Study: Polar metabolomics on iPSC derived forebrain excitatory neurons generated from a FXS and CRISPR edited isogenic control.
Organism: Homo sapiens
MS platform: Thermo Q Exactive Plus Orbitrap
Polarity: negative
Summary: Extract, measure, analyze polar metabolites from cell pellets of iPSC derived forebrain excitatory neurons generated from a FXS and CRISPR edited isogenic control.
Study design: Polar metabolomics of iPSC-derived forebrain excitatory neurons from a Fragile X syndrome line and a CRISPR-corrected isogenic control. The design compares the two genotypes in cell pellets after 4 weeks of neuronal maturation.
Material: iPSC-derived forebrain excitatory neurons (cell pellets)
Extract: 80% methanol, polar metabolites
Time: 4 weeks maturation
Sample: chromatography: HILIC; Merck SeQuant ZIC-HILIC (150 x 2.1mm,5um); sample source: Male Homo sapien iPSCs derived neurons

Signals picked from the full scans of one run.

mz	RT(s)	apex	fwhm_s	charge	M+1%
253.121	480	3.7e4	4	-	-
281.151	480	3.5e4	56	-	-
127.075	480	3.3e4	6	-	-
94.003	482	1.6e5	12	-	-
205.072	482	1.3e5	25	-	-
330.003	482	8.1e4	10	-	-
126.055	482	7.8e4	52	-	-
207.088	482	7.0e4	9	-	-
201.089	482	6.0e4	26	-	-
227.093	482	3.4e4	4	-	-
305.104	482	5.8e4	13	-	-
293.029	482	4.5e4	9	-	-
146.045	483	1.7e5	23	-	-
171.102	483	7.1e4	14	-	-
317.050	483	6.4e4	7	-	-
400.131	483	6.4e4	5	-	-
106.980	483	4.8e4	10	-	-
394.114	483	4.8e4	10	1	13
378.137	483	4.4e4	10	-	-
220.101	483	3.4e4	10	-	-
319.047	483	3.4e4	6	-	-
292.016	484	7.9e4	10	-	-
412.087	484	3.3e4	9	-	-
203.028	485	2.1e5	13	-	-
158.043	485	1.2e5	10	-	-
300.130	485	1.1e5	13	-	-
281.073	485	9.2e4	6	1	8
139.983	485	8.9e4	17	-	-
119.047	485	7.4e4	20	-	-
238.010	485	6.5e4	9	-	-
146.965	485	6.4e4	22	-	-
143.070	485	6.1e4	170	-	-
174.008	485	6.0e4	14	-	-
132.039	485	5.6e4	22	-	-
295.097	485	4.4e4	12	-	-
329.139	485	4.1e4	13	-	-
90.932	485	4.0e4	6	-	-
135.970	486	7.0e4	51	-	-
177.040	486	6.3e4	23	-	-
158.030	486	5.7e4	13	-	-
292.073	486	4.4e4	14	-	-
310.078	486	4.1e4	12	-	-
375.154	486	7.7e4	10	1	11
90.970	488	1.7e5	16	-	-
134.071	488	1.3e5	17	-	-
271.091	488	9.8e4	9	-	-
172.070	488	8.1e4	6	-	-
172.051	488	7.4e4	16	-	-
244.084	488	6.3e4	3	-	-
227.105	488	6.2e4	3	-	-
197.082	488	5.5e4	36	-	-
149.035	488	5.3e4	14	-	-
180.077	488	5.2e4	10	-	-
221.154	488	4.9e4	58	-	-
222.078	488	4.8e4	4	-	-
190.061	488	4.5e4	7	-	-
149.054	488	4.3e4	12	-	-
108.032	488	4.1e4	7	-	-
189.041	488	4.0e4	13	-	-
278.116	488	4.0e4	4	-	-
94.037	488	3.7e4	24	-	-
240.100	488	3.7e4	4	-	-
285.111	488	3.6e4	4	-	-
312.047	488	3.6e4	9	-	-
258.100	488	3.6e4	6	-	-
299.118	489	1.8e5	16	1	19
197.021	489	1.7e5	14	-	-
188.020	489	5.2e4	10	-	-
460.168	489	4.4e4	12	-	-
226.048	489	4.2e4	12	-	-
158.126	489	3.7e4	16	-	-
212.057	489	3.2e4	6	-	-
242.080	489	1.3e5	13	1	5
256.096	490	2.2e5	13	1	13
152.995	490	5.7e4	14	-	-
302.101	490	3.6e4	12	-	-
103.039	490	3.3e4	14	-	-
215.038	490	3.1e4	7	-	-
307.114	491	4.6e4	10	-	-
310.115	492	2.1e5	9	1	14
387.165	492	9.2e4	9	1	13
310.126	492	6.4e4	8	1	6
190.017	492	4.0e4	17	-	-
295.103	492	3.1e4	10	-	-
283.114	492	1.1e5	8	1	9
152.001	493	8.8e4	30	-	-
165.091	493	7.4e4	43	-	-
192.988	493	5.9e4	12	-	-
106.980	493	5.0e4	20	-	-
349.162	493	3.4e4	13	1	13
366.109	495	1.3e5	14	-	-
143.034	495	6.2e4	46	-	-
125.023	495	4.8e4	48	-	-
104.024	495	4.7e4	7	-	-
267.066	495	3.7e4	22	-	-
140.011	495	3.3e4	7	-	-
417.189	495	3.3e4	14	-	-
112.050	496	2.7e5	29	-	-
85.028	496	1.6e5	53	-	-
172.957	496	1.5e5	13	-	-
